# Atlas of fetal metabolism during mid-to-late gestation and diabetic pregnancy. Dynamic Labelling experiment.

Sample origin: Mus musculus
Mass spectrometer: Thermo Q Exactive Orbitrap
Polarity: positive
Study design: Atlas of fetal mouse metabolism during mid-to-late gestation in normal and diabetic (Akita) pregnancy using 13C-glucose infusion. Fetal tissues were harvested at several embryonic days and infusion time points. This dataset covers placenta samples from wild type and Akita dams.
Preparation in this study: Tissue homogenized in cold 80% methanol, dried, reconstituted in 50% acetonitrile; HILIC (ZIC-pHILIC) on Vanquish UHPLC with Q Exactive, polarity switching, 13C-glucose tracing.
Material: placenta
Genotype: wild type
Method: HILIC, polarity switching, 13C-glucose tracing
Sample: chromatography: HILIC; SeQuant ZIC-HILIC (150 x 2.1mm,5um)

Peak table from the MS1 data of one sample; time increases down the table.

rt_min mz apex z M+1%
1.83 278.247 2.1e6 1 17
1.83 703.572 1.1e6 1 40
1.83 297.289 5.6e5 - -
1.83 283.117 4.8e5 - -
1.83 294.241 3.7e5 - -
1.83 261.221 3.6e5 - -
1.83 243.182 3.3e5 - -
1.83 454.291 2.8e5 - -
1.83 760.581 2.7e5 1 41
1.83 701.556 2.6e5 1 52
1.83 254.247 2.4e5 - -
1.83 810.598 2.1e5 1 64
1.83 734.566 2.0e5 1 40
1.83 175.148 1.9e5 - -
1.83 95.086 1.5e5 - -
1.83 119.049 1.4e5 - -
1.83 276.231 1.2e5 - -
1.83 193.158 9.4e4 - -
1.88 200.200 1.9e6 - -
1.88 426.356 1.1e6 - -
1.88 428.372 8.2e5 - -
1.88 568.338 5.8e5 - -
1.88 424.341 5.7e5 - -
1.88 163.132 4.7e5 - -
1.88 228.195 3.8e5 - -
1.88 288.288 2.1e5 - -
1.88 315.133 1.6e5 - -
1.88 212.164 1.4e5 - -
1.93 496.338 1.8e7 1 28
1.93 524.369 6.5e6 1 28
1.93 520.338 3.2e6 - -
1.93 372.309 2.7e6 1 25
1.93 400.341 2.3e6 1 24
1.93 518.320 2.0e6 - -
1.93 522.354 1.9e6 1 29
1.93 544.338 1.6e6 - -
1.93 546.352 7.6e5 - -
1.93 394.294 4.0e5 - -
1.93 104.107 3.1e5 - -
1.93 173.117 1.2e5 - -
1.93 123.080 9.3e4 - -
1.98 370.294 2.4e6 - -
1.98 344.278 1.4e6 - -
1.98 347.220 6.9e5 - -
1.98 172.133 6.6e5 - -
1.98 217.154 3.7e5 - -
1.98 155.106 2.9e5 1 9
1.98 120.081 2.2e5 - -
1.98 166.086 1.1e5 - -
1.98 172.096 1.0e5 - -
2.03 203.138 1.8e6 - -
2.03 170.117 1.6e6 - -
2.03 184.133 2.9e5 - -
2.03 188.128 2.5e5 - -
2.03 190.049 2.1e5 - -
2.03 99.055 2.1e5 - -
2.03 86.097 2.0e5 - -
2.03 167.106 1.9e5 - -
2.03 237.123 1.7e5 - -
2.03 152.070 1.7e5 - -
2.03 153.091 1.5e5 - -
2.03 116.071 1.4e5 - -
2.09 212.094 6.6e6 1 7
2.09 260.185 8.1e5 1 11
2.09 171.112 7.5e5 1 8
2.09 304.210 6.3e5 1 16
2.09 146.027 1.4e5 - -
2.14 220.117 1.9e6 1 9
2.14 302.195 3.1e5 1 14
2.14 242.099 2.8e5 1 11
2.14 202.107 9.2e4 1 10
2.20 128.953 5.2e5 - -
2.26 181.025 1.5e5 - -
2.37 298.096 3.0e5 1 12
2.37 234.917 9.2e4 - -
2.65 123.055 1.1e7 1 0
2.65 124.058 7.7e5 1 3
2.70 141.065 1.8e5 - -
2.76 153.065 4.8e5 1 6
2.92 134.027 3.4e5 1 4
2.92 134.060 9.0e4 - -
2.97 246.169 1.6e6 1 13
2.97 191.048 4.0e5 1 6
2.97 142.086 1.1e5 1 8
2.97 88.022 9.1e4 - -
3.08 240.101 2.7e5 1 16
3.13 233.157 2.5e5 - -
3.24 202.179 1.0e5 1 13
3.29 232.153 2.1e6 - -
3.35 114.055 1.0e5 1 6
3.41 268.103 3.1e5 1 10
3.41 141.065 2.6e5 1 7
3.52 276.179 7.3e5 1 14
3.52 130.050 9.5e4 - -
3.63 136.061 4.3e5 1 5
3.63 113.115 4.0e5 - -
3.74 138.054 2.8e5 - -
3.74 158.110 1.2e5 - -
3.74 145.049 1.0e5 - -
3.85 120.081 1.0e7 1 9
3.85 166.086 9.4e6 1 10
3.85 114.066 2.1e6 1 4
3.85 210.049 2.8e5 - -
3.85 149.059 1.9e5 - -
3.85 193.094 1.8e5 - -
3.85 118.065 1.6e5 - -
3.90 218.138 5.2e6 1 11
3.90 166.072 2.0e5 1 6
3.96 158.117 2.2e7 1 9
3.96 113.115 4.2e5 - -
3.96 138.055 4.1e5 1 8
4.02 241.154 1.5e5 1 13
4.02 158.110 1.4e5 - -
4.07 137.045 5.5e6 1 5
4.07 318.190 1.4e5 1 19
4.12 159.027 1.1e6 1 5
4.12 112.050 3.8e5 - -
4.12 200.128 1.4e5 - -
4.18 162.075 1.3e7 1 7
4.18 130.050 2.5e6 1 5
4.18 116.070 2.1e6 1 6
4.18 145.049 1.4e6 1 6
4.18 84.045 4.4e5 - -
4.18 209.091 3.3e5 - -
4.18 144.065 1.2e5 - -
4.23 234.076 1.1e6 1 7
4.23 112.051 4.7e5 1 4
4.23 184.057 3.6e5 - -
4.23 206.039 2.7e5 - -
4.23 192.065 2.1e5 1 13
4.23 287.195 1.1e5 - -
4.29 144.101 5.6e7 1 0
4.29 262.164 2.0e6 1 13
4.29 217.067 6.3e5 1 7
4.29 250.050 2.0e5 - -
4.29 178.086 1.5e5 - -
4.34 132.102 3.7e6 1 7
4.34 86.097 1.2e6 1 5
4.34 204.130 5.4e5 - -
4.34 145.099 2.2e5 - -
4.34 204.135 1.9e5 - -
4.39 204.122 9.9e7 1 10
4.39 145.105 4.4e6 1 3
4.39 144.097 4.0e5 - -
4.39 144.095 3.7e5 - -
4.39 144.107 3.5e5 - -
4.39 205.120 3.0e5 - -
4.39 186.112 2.2e5 - -
4.39 85.028 2.2e5 - -
4.39 85.029 2.1e5 - -
4.39 88.076 1.9e5 - -
4.39 114.091 1.7e5 - -
4.39 144.094 1.6e5 - -
4.44 291.069 4.1e5 - -
4.44 347.216 1.7e5 - -
4.49 150.058 1.1e6 1 9
4.49 133.031 5.9e5 - -
4.49 283.161 2.9e5 - -
4.49 104.053 2.3e5 - -
4.54 261.180 1.6e6 1 12
4.54 205.120 1.9e5 - -
4.60 120.090 2.2e6 - -
4.60 118.079 1.1e6 1 11
4.60 118.076 3.8e5 - -
4.60 118.071 3.7e5 - -
4.60 193.154 2.4e5 - -
4.60 303.190 1.1e5 - -
4.65 118.082 4.2e6 1 3
4.65 118.079 7.7e5 1 16
4.70 321.201 3.0e6 1 15
4.70 118.067 2.2e5 - -
4.70 118.105 1.8e5 - -
4.70 118.189 1.7e5 - -
4.70 438.279 1.2e5 - -
4.75 188.070 2.2e6 1 10
4.75 118.080 1.2e6 - -
4.75 205.096 8.3e5 - -
4.75 119.092 8.2e5 - -
4.75 236.162 3.5e5 - -
4.75 118.068 2.1e5 - -
4.75 469.321 1.7e5 - -
4.80 118.086 5.9e8 1 0
4.80 235.164 5.4e7 1 10
4.80 119.089 3.3e7 1 7
4.80 491.303 1.8e6 1 25
4.80 374.224 6.0e5 1 18
4.80 352.243 5.3e5 1 15
4.80 156.041 2.3e5 - -
4.80 176.091 1.2e5 - -
4.86 257.146 5.6e6 1 12
4.86 118.090 2.9e6 1 7
4.86 140.068 2.5e6 1 6
4.86 119.083 2.2e6 1 4
4.86 118.073 5.8e5 - -
4.86 235.152 3.4e5 - -
4.86 273.120 1.9e5 - -
4.86 365.227 9.7e4 - -
4.90 118.082 3.8e6 - -
5.00 248.148 5.9e6 1 12
5.00 118.101 2.8e5 - -
